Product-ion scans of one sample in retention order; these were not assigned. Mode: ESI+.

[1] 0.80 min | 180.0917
[101.0882,8] | [118.0439,6] | [127.0359,8] | [133.0625,7] | [138.0330,6] | [139.0558,15] | [145.0396,6] | [145.0629,6] | [147.0343,5] | [149.0661,9] | [151.0380,8] | [162.0823,7] | [163.0711,6] | [165.0431,6] | [166.0269,9] | [167.0853,7] | [168.0557,13] | [171.0845,100] | [172.0855,10] | [173.0847,7] | [175.7980,7] | [180.0906,50]

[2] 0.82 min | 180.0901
[85.0640,11] | [91.0586,5] | [93.0375,4] | [97.0662,8] | [98.9844,6] | [118.0470,8] | [125.0939,5] | [127.0472,12] | [128.0502,9] | [143.1078,17] | [155.0372,5] | [157.9748,6] | [159.0483,5] | [161.0550,6] | [163.0665,6] | [165.0531,7] | [165.0856,10] | [171.0532,8] | [171.0848,100] | [173.0831,6] | [174.0429,4] | [180.0909,63]

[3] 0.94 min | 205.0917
[121.0666,7] | [123.0813,9] | [133.0028,9] | [142.9387,5] | [146.0309,13] | [146.0575,14] | [147.0101,7] | [147.0410,7] | [147.0634,6] | [159.0909,7] | [161.0726,6] | [164.0045,8] | [168.0464,8] | [169.0841,7] | [171.0657,5] | [177.0589,7] | [187.1658,5] | [188.0701,100] | [203.0397,7]

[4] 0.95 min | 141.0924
[83.0504,2] | [85.0618,3] | [97.0644,100] | [98.0737,4] | [99.0737,4] | [100.0355,7] | [107.0779,4] | [113.1043,3] | [115.0522,5] | [118.0455,29] | [122.0247,4] | [123.0481,6] | [123.0817,7] | [125.0228,9] | [125.0971,17] | [126.0461,6] | [127.0526,15] | [128.0477,4] | [129.0480,5] | [130.0544,10] | [139.0488,5] | [141.0892,34]

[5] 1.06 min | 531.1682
[143.1113,8] | [155.0331,7] | [181.0461,6] | [222.9734,6] | [243.0774,7] | [244.0039,7] | [292.0879,6] | [318.1329,8] | [329.1443,5] | [332.0642,9] | [336.6661,7] | [337.1323,9] | [340.0742,7] | [353.1295,8] | [370.9746,9] | [375.0741,6] | [413.2129,6] | [433.0384,6] | [454.1302,7] | [464.1270,6] | [475.0874,6] | [531.1678,100]

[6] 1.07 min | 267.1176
[95.0490,8] | [103.0376,7] | [103.0734,7] | [135.0779,8] | [146.0239,8] | [187.0336,10] | [188.0652,9] | [193.0314,11] | [194.0635,9] | [201.0467,9] | [202.0815,12] | [203.1397,7] | [209.0760,8] | [211.0221,8] | [215.0542,9] | [217.0740,11] | [227.0137,7] | [233.0686,7] | [233.1541,11] | [251.1348,7] | [265.1031,7] | [267.1189,100]

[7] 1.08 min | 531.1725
[143.1066,5] | [151.9977,5] | [170.0607,7] | [186.0880,5] | [188.0839,5] | [218.0903,5] | [220.1283,5] | [246.9750,5] | [257.1337,6] | [297.1196,5] | [307.9899,5] | [310.0816,7] | [327.1727,5] | [331.1046,5] | [355.0682,5] | [364.1422,6] | [381.0512,5] | [382.1253,6] | [432.1180,6] | [485.2549,7] | [529.1934,13] | [531.1686,100]

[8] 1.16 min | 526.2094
[126.0325,9] | [128.1057,9] | [145.0500,10] | [153.0527,15] | [154.0592,15] | [163.0623,12] | [185.0465,27] | [185.0797,100] | [209.0849,9] | [227.0914,9] | [237.0784,10] | [244.0170,11] | [283.1432,10] | [285.1583,9] | [305.0967,14] | [311.1060,12] | [325.1479,9] | [326.1367,18] | [347.1403,10] | [427.1216,14] | [510.1965,10] | [523.3024,11]

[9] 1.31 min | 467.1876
[165.0941,7] | [167.0674,7] | [180.0775,6] | [184.9720,9] | [223.0900,6] | [225.1150,16] | [265.1082,21] | [265.1455,6] | [267.1189,34] | [267.1565,16] | [268.1178,19] | [268.1707,7] | [283.0801,7] | [283.1490,6] | [290.1127,9] | [307.0641,6] | [307.1882,7] | [385.0988,7] | [391.1365,7] | [423.0437,8] | [449.1540,9] | [467.1874,100]

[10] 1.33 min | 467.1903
[127.0754,7] | [188.1068,8] | [201.0005,9] | [223.0904,14] | [225.1088,31] | [230.8802,6] | [235.0576,6] | [249.1087,7] | [263.1037,6] | [265.0982,11] | [266.1113,9] | [266.1382,7] | [267.1234,32] | [268.1541,7] | [269.1001,9] | [269.1315,10] | [271.1213,7] | [275.0818,8] | [310.1321,7] | [393.1035,6] | [433.1362,9] | [467.1854,100]

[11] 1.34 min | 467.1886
[127.0371,5] | [137.0625,6] | [207.1034,11] | [211.0439,7] | [223.0980,17] | [224.0105,8] | [225.0949,12] | [232.0191,9] | [243.0642,6] | [249.0996,6] | [267.1182,52] | [267.1581,19] | [269.1346,15] | [280.0863,6] | [283.0034,6] | [283.1495,10] | [309.2030,7] | [322.0766,9] | [339.1096,6] | [353.0177,6] | [377.0159,6] | [467.1904,100]

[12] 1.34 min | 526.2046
[119.1046,5] | [125.0758,5] | [153.0557,16] | [154.0610,11] | [170.0609,5] | [183.0285,6] | [185.0814,100] | [186.0812,10] | [223.0845,4] | [247.1093,5] | [249.0947,4] | [267.1135,7] | [268.9783,4] | [311.1112,5] | [337.0166,6] | [339.1051,5] | [346.0983,5] | [347.1308,8] | [365.1493,5] | [378.0561,6] | [483.1830,6] | [523.1608,5]

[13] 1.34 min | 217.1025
[99.0413,18] | [105.0641,5] | [112.9849,4] | [113.0589,5] | [125.0953,5] | [129.0207,5] | [141.0896,7] | [144.0867,5] | [155.1059,6] | [159.1153,5] | [165.0913,4] | [175.1006,6] | [176.0629,6] | [177.0706,7] | [181.1181,5] | [183.1010,100] | [189.0646,8] | [189.1061,6] | [192.0871,6] | [196.0667,6] | [201.0890,5] | [201.1159,37]

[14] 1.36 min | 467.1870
[124.0384,6] | [136.9900,6] | [143.1056,5] | [176.1054,5] | [198.0445,7] | [221.0875,6] | [223.0876,13] | [224.0997,5] | [234.0782,7] | [265.1417,12] | [267.1214,21] | [267.1544,8] | [268.1240,8] | [274.0710,6] | [277.0155,6] | [281.0437,8] | [297.0777,6] | [351.0899,7] | [359.1546,6] | [419.1065,7] | [449.1829,10] | [467.1875,100]

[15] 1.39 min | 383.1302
[86.0607,16] | [169.0433,16] | [181.0411,15] | [183.1045,24] | [185.0724,20] | [188.9953,17] | [208.0723,28] | [220.0715,13] | [221.0384,14] | [221.0732,19] | [222.0947,22] | [223.0940,100] | [225.1095,24] | [226.1282,18] | [227.0882,16] | [240.0238,19] | [252.1282,20] | [260.0937,19] | [282.0670,22] | [301.1028,19] | [317.0877,19] | [319.0824,13]

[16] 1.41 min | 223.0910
[95.0569,2] | [108.9549,2] | [124.0441,2] | [127.0079,1] | [128.0333,2] | [136.9308,1] | [143.1084,2] | [161.1200,1] | [163.0314,4] | [164.0486,3] | [165.0878,2] | [177.0675,2] | [193.0453,2] | [193.0865,2] | [199.0627,2] | [203.0147,1] | [206.0849,2] | [206.1533,2] | [208.0825,2] | [215.0594,1] | [220.0400,3] | [223.0947,100]

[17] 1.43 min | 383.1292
[139.0773,6] | [165.9195,7] | [171.0331,7] | [183.1044,10] | [185.0844,5] | [196.1075,5] | [205.0799,8] | [209.9092,7] | [220.0702,13] | [221.1665,6] | [223.0556,6] | [223.0986,19] | [224.0571,7] | [224.0795,11] | [235.9700,6] | [236.0202,5] | [257.0933,8] | [279.0468,8] | [307.0791,8] | [336.0560,7] | [363.0598,6] | [383.1344,100]

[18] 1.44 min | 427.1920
[119.0865,4] | [145.0632,7] | [156.0867,4] | [161.0246,4] | [164.0915,4] | [164.9789,4] | [175.0753,4] | [187.1118,6] | [197.1077,4] | [199.1104,6] | [203.1065,8] | [205.1203,5] | [207.0582,4] | [209.0820,7] | [217.1248,6] | [223.0957,23] | [224.0934,6] | [225.1091,39] | [247.1322,21] | [265.1432,100] | [266.1488,11] | [339.1106,4]

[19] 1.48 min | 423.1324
[123.0429,12] | [129.0675,7] | [139.0404,22] | [153.0513,6] | [165.0514,10] | [167.0648,5] | [181.0117,6] | [207.0651,8] | [219.1363,9] | [221.0802,5] | [223.0943,100] | [224.0960,13] | [225.1078,27] | [226.1117,6] | [236.0809,5] | [249.1359,5] | [265.1435,12] | [273.0788,7] | [291.0845,45] | [292.0888,7] | [293.0063,6] | [421.0605,5]

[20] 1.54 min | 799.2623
[123.0456,9] | [139.0379,50] | [140.0439,11] | [147.0430,7] | [154.0671,7] | [185.0789,18] | [259.0617,7] | [291.0869,100] | [292.0848,18] | [321.0992,15] | [347.1333,16] | [355.0598,9] | [459.2379,9] | [462.2608,9] | [467.1915,10] | [483.1589,11] | [506.6552,7] | [511.6805,9] | [531.1698,11] | [564.1589,7] | [573.6079,9] | [667.0906,10]

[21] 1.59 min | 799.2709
[123.0462,39] | [127.0382,11] | [139.0390,49] | [147.0457,13] | [162.0240,9] | [177.0551,12] | [183.0944,11] | [185.0822,49] | [197.0835,10] | [207.0674,17] | [221.0860,14] | [273.0745,10] | [274.0815,9] | [291.0847,100] | [292.0909,45] | [311.1198,11] | [320.1569,9] | [347.1357,23] | [348.1377,12] | [513.6636,11] | [643.1408,13] | [650.6807,18]

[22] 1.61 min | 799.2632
[123.0494,9] | [124.0468,5] | [139.0384,45] | [185.0813,23] | [207.0641,7] | [250.0575,6] | [252.1079,5] | [291.0866,100] | [292.0907,14] | [308.0262,7] | [347.1325,8] | [348.1383,7] | [381.1426,5] | [402.1263,7] | [483.1513,7] | [501.5495,6] | [530.1950,8] | [596.6476,5] | [629.6501,5] | [637.1429,7] | [644.0043,7] | [644.0464,6]

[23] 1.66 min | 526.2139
[127.0433,3] | [145.0470,3] | [153.0522,12] | [154.0590,3] | [158.9977,2] | [170.0560,7] | [185.0453,2] | [185.0798,100] | [186.0850,11] | [210.0859,3] | [227.0954,5] | [274.0653,2] | [283.1551,3] | [311.1133,4] | [321.1057,2] | [325.1270,3] | [339.1118,3] | [347.1350,11] | [367.1064,3] | [370.0392,2]

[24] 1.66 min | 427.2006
[115.0627,4] | [121.0642,5] | [123.0733,3] | [147.0877,3] | [159.1145,4] | [161.0943,4] | [169.0472,5] | [175.0737,6] | [175.1171,3] | [176.1085,3] | [181.0737,3] | [187.1080,4] | [189.1254,6] | [193.0832,4] | [203.1049,4] | [217.1419,4] | [231.1148,3] | [247.1316,11] | [248.1367,7] | [265.1424,100] | [266.1496,22] | [406.1066,3]

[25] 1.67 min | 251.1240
[87.0445,7] | [89.0565,4] | [95.0883,4] | [105.0676,5] | [128.0699,7] | [139.0745,5] | [158.9938,5] | [168.1130,5] | [170.0957,5] | [177.0307,7] | [182.0667,5] | [184.9725,6] | [191.1032,5] | [209.0759,6] | [220.0772,5] | [221.0861,7] | [223.0371,5] | [231.0702,5] | [235.0985,5] | [239.0628,5] | [242.0760,7] | [251.1230,100]

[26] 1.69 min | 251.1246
[89.0589,7] | [123.0469,5] | [124.9875,7] | [133.0858,6] | [133.1052,6] | [136.0566,8] | [138.0896,6] | [143.0836,5] | [150.0455,4] | [151.0380,5] | [159.1180,5] | [161.0530,5] | [165.0947,8] | [173.0114,8] | [177.0621,7] | [205.0776,5] | [207.0943,5] | [209.0804,5] | [209.1740,5] | [240.0504,7] | [247.0395,5] | [251.1271,100]

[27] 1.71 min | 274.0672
[84.9601,26] | [98.9762,19] | [110.9758,23] | [158.0524,43] | [158.0948,19] | [161.0109,17] | [162.9843,24] | [170.0540,21] | [180.0677,18] | [187.0725,14] | [191.0407,24] | [201.0054,19] | [201.1134,22] | [202.0491,21] | [214.0756,24] | [239.1282,16] | [240.0904,19] | [242.1377,20] | [245.0806,18] | [272.1568,25] | [274.0680,100]

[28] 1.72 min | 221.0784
[84.0826,7] | [97.0286,5] | [113.0241,9] | [125.0583,6] | [136.0527,8] | [157.0579,6] | [160.9894,7] | [161.0616,7] | [174.0510,5] | [175.0794,8] | [179.0359,8] | [184.0902,10] | [185.1174,7] | [188.0711,7] | [198.9696,8] | [199.9990,7] | [202.9963,6] | [208.0667,10] | [210.0377,8] | [211.0611,6] | [219.0723,6] | [221.0779,100]

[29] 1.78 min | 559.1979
[153.0915,9] | [209.0787,12] | [215.0154,10] | [234.0782,10] | [245.0331,11] | [252.1310,10] | [275.0857,8] | [283.0770,11] | [283.1186,8] | [284.1089,11] | [307.1022,12] | [313.1265,8] | [366.1056,17] | [367.0978,11] | [370.1234,10] | [425.1417,10] | [461.6578,8] | [477.1664,9] | [481.0898,10] | [532.1216,11] | [557.1918,35] | [559.1998,100]

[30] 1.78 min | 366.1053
[125.0562,32] | [154.0572,30] | [177.0612,23] | [185.0813,100] | [186.0822,31] | [187.1575,26] | [205.0467,37] | [219.0154,27] | [232.1083,25] | [233.0578,29] | [237.0291,65] | [250.1216,32] | [251.0908,29] | [273.0621,32] | [274.0662,23] | [278.0956,23] | [283.0796,28] | [285.0784,34] | [321.1175,37] | [332.1195,27] | [347.1575,52] | [364.2617,30]
